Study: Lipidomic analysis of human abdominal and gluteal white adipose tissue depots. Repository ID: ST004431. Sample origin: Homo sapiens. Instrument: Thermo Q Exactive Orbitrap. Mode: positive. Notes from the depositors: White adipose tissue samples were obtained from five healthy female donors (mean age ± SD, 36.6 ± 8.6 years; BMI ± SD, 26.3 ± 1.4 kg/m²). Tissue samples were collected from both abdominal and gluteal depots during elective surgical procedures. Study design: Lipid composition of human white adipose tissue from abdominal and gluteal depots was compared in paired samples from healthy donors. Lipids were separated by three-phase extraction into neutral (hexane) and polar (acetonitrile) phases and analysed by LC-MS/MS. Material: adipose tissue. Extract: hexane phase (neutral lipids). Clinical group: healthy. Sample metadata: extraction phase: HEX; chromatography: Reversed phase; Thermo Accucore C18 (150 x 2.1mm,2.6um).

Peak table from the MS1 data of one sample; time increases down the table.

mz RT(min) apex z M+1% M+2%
492.364 6.30 5.7e4 - - -
432.301 6.35 4.3e5 - - -
565.405 6.35 4.3e5 - - -
546.437 6.35 8.4e4 - - -
293.174 6.35 7.8e4 - - -
656.510 6.40 1.7e5 - - -
324.327 6.40 1.4e5 - - -
552.393 6.40 7.9e4 - - -
259.916 6.40 5.9e4 - - -
270.316 6.40 5.4e4 - - -
552.484 6.44 3.6e5 1 34 -
423.327 6.44 3.4e5 - - -
365.278 6.44 1.1e5 - - -
551.393 6.44 9.2e4 - - -
661.467 6.44 9.0e4 - - -
516.392 6.44 5.3e4 - - -
525.311 6.48 1.3e6 1 33 -
450.338 6.48 9.5e5 1 38 -
472.319 6.48 5.2e5 - - -
294.241 6.48 1.1e5 - - -
882.762 6.48 7.6e4 - - -
399.348 6.48 7.5e4 - - -
508.458 6.53 3.5e5 - - -
386.400 6.53 1.2e5 - - -
407.314 6.53 7.9e4 - - -
322.272 6.53 6.7e4 - - -
404.301 6.53 6.4e4 - - -
268.199 6.53 5.7e4 - - -
716.530 6.58 6.8e4 - - -
503.414 6.62 1.0e5 - - -
447.384 6.66 3.8e5 - - -
328.257 6.66 1.4e5 - - -
385.873 6.66 1.0e5 - - -
359.205 6.66 8.3e4 - - -
301.901 6.66 6.2e4 - - -
490.402 6.71 3.2e5 - - -
460.364 6.71 1.2e5 - - -
561.339 6.71 9.7e4 - - -
989.765 6.71 8.5e4 - - -
411.120 6.71 8.5e4 - - -
879.745 6.71 8.5e4 - - -
518.406 6.71 7.4e4 - - -
488.359 6.71 7.1e4 - - -
478.845 6.71 6.9e4 - - -
266.173 6.75 2.3e5 - - -
273.262 6.75 1.4e5 - - -
509.462 6.75 1.2e5 - - -
400.415 6.75 1.0e5 - - -
259.133 6.75 9.4e4 - - -
683.368 6.75 7.9e4 - - -
327.253 6.80 8.1e5 - - -
338.342 6.80 6.8e5 1 24 -
471.288 6.80 3.6e5 1 37 -
479.393 6.80 3.5e5 - - -
436.871 6.80 1.2e5 - - -
881.758 6.80 1.2e5 - - -
454.866 6.80 7.6e4 - - -
627.540 6.80 7.0e4 - - -
853.728 6.80 6.9e4 - - -
668.547 6.80 5.3e4 - - -
502.411 6.84 3.8e5 - - -
971.752 6.84 1.8e5 1 60 -
659.288 6.84 1.3e5 - - -
918.812 6.84 1.2e5 - - -
426.395 6.84 7.8e4 - - -
818.723 6.84 7.0e4 - - -
866.779 6.84 6.9e4 - - -
906.844 6.84 6.3e4 - - -
491.112 6.84 6.1e4 - - -
552.198 6.89 1.1e6 1 50 32
509.325 6.89 9.7e5 1 30 7
966.797 6.89 8.7e4 - - -
660.486 6.89 6.3e4 - - -
296.231 6.89 5.4e4 - - -
464.432 6.93 3.6e5 1 28 -
326.342 6.93 3.1e5 1 26 -
371.102 6.93 1.4e5 - - -
445.332 6.97 1.7e5 - - -
612.165 6.97 1.1e5 - - -
499.080 6.97 7.4e4 - - -
572.489 6.97 5.8e4 - - -
467.314 7.02 1.5e5 - - -
776.233 7.06 8.0e5 1 70 58
710.491 7.06 4.1e5 1 49 -
687.416 7.06 3.3e5 - - -
340.358 7.06 1.8e5 - - -
969.738 7.06 1.2e5 1 57 -
964.783 7.06 1.2e5 - - -
907.776 7.06 1.0e5 - - -
426.842 7.06 9.8e4 - - -
453.862 7.06 8.5e4 - - -
494.830 7.06 8.0e4 - - -
568.458 7.11 3.2e5 - - -
403.379 7.11 9.7e4 - - -
558.403 7.11 9.2e4 - - -
873.775 7.11 5.8e4 - - -
420.405 7.15 3.7e5 1 27 -
253.180 7.15 9.0e4 - - -
448.293 7.20 6.6e4 - - -
478.390 7.24 1.0e6 - - -
